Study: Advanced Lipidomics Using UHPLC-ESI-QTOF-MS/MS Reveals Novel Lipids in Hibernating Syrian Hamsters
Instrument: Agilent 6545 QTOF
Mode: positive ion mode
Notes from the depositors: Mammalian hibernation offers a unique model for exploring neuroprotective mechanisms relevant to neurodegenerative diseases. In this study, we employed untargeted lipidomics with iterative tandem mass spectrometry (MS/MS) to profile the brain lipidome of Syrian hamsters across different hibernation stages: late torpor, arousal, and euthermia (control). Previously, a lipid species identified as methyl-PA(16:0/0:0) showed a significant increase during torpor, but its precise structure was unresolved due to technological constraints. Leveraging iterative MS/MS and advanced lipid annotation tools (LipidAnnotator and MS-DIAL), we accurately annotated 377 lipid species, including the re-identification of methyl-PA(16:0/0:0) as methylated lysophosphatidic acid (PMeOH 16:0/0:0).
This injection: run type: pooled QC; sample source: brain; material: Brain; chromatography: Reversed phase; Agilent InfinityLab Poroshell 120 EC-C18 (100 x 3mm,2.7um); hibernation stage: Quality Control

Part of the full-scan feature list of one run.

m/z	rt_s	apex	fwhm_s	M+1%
361.223	144	7.4e2	84	-
285.226	145	8.4e3	22	-
373.212	145	6.3e3	6	26
346.274	145	4.9e3	5	18
114.092	145	3.5e3	386	-
455.214	145	3.1e3	6	-
413.204	145	2.5e3	6	30
395.305	145	2.3e3	6	29
723.433	145	2.0e3	4	51
409.319	145	1.9e3	6	-
367.198	145	1.8e3	5	-
267.210	145	1.5e3	7	-
457.187	145	1.1e3	5	-
161.096	145	9.9e2	7	-
117.070	145	8.4e2	12	-
499.176	145	7.5e2	4	-
501.383	145	7.4e2	128	-
417.310	146	4.5e3	14	29
504.308	146	1.5e3	6	-
351.229	146	1.2e3	6	-
513.419	146	1.2e3	8	-
357.240	147	6.1e3	7	25
393.311	147	3.3e3	6	-
466.292	147	8.8e2	5	-
498.804	148	4.4e3	7	47
996.599	148	1.8e3	6	55
372.345	148	7.4e2	6	-
329.280	149	4.8e3	6	23
400.293	149	8.4e2	87	-
546.355	150	4.6e3	6	34
476.275	150	3.0e3	5	-
528.308	150	2.5e3	10	31
313.274	150	1.2e3	5	-
392.280	150	7.9e2	8	-
428.375	150	7.4e2	11	-
282.279	151	6.2e3	6	23
298.274	151	4.8e3	6	24
442.337	151	2.2e3	239	-
356.327	151	1.6e3	6	-
399.357	151	1.4e3	7	-
498.256	151	1.3e3	5	-
352.296	151	1.2e3	6	-
457.410	151	8.6e2	11	-
381.240	152	4.6e3	5	28
342.251	152	4.4e3	6	-
433.272	152	2.9e3	5	-
342.337	152	2.7e3	5	22
376.284	152	2.3e3	5	38
580.360	152	1.5e3	7	33
373.234	152	1.1e3	9	-
251.200	152	9.5e2	7	-
463.339	152	8.1e2	16	-
421.272	152	7.8e2	7	-
570.355	153	5.4e3	5	39
393.311	153	3.4e3	5	30
424.363	153	3.3e3	286	-
267.210	153	2.5e3	6	-
286.228	153	1.9e3	8	-
451.282	153	1.2e3	5	-
591.402	153	1.1e3	5	-
334.274	153	8.1e2	7	-
594.376	154	2.5e3	6	31
509.335	154	2.4e3	6	-
389.204	154	1.7e3	5	-
479.370	154	7.7e2	6	-
349.211	155	5.1e3	5	26
322.274	155	3.4e3	5	21
336.325	155	3.2e3	4	-
443.305	155	2.8e3	12	30
431.214	155	2.5e3	5	-
343.195	155	1.1e3	5	-
433.188	155	9.2e2	5	-
425.199	155	9.0e2	4	-
471.206	155	8.3e2	4	-
600.325	156	7.5e3	5	29
534.295	156	7.3e3	4	31
504.309	156	5.4e3	6	24
409.321	156	3.1e3	9	28
395.305	156	2.9e3	8	27
560.310	156	2.8e3	4	25
478.329	156	2.6e3	4	-
423.337	156	2.5e3	10	-
638.280	156	2.4e3	5	35
429.289	156	2.3e3	10	28
844.543	156	2.0e3	4	-
540.305	156	1.3e3	4	-
576.281	156	1.3e3	3	-
686.262	156	1.1e3	5	-
603.299	156	9.7e2	5	-
706.268	156	9.5e2	5	-
616.293	156	8.9e2	5	-
606.377	156	7.3e2	12	-
459.378	157	1.4e3	4	-
624.386	157	1.3e3	6	40
622.306	157	8.5e2	5	-
660.261	157	7.9e2	4	-
421.361	157	7.4e2	10	-
343.262	158	1.4e3	13	-
157.141	158	7.7e2	28	-
550.291	159	2.0e3	5	35
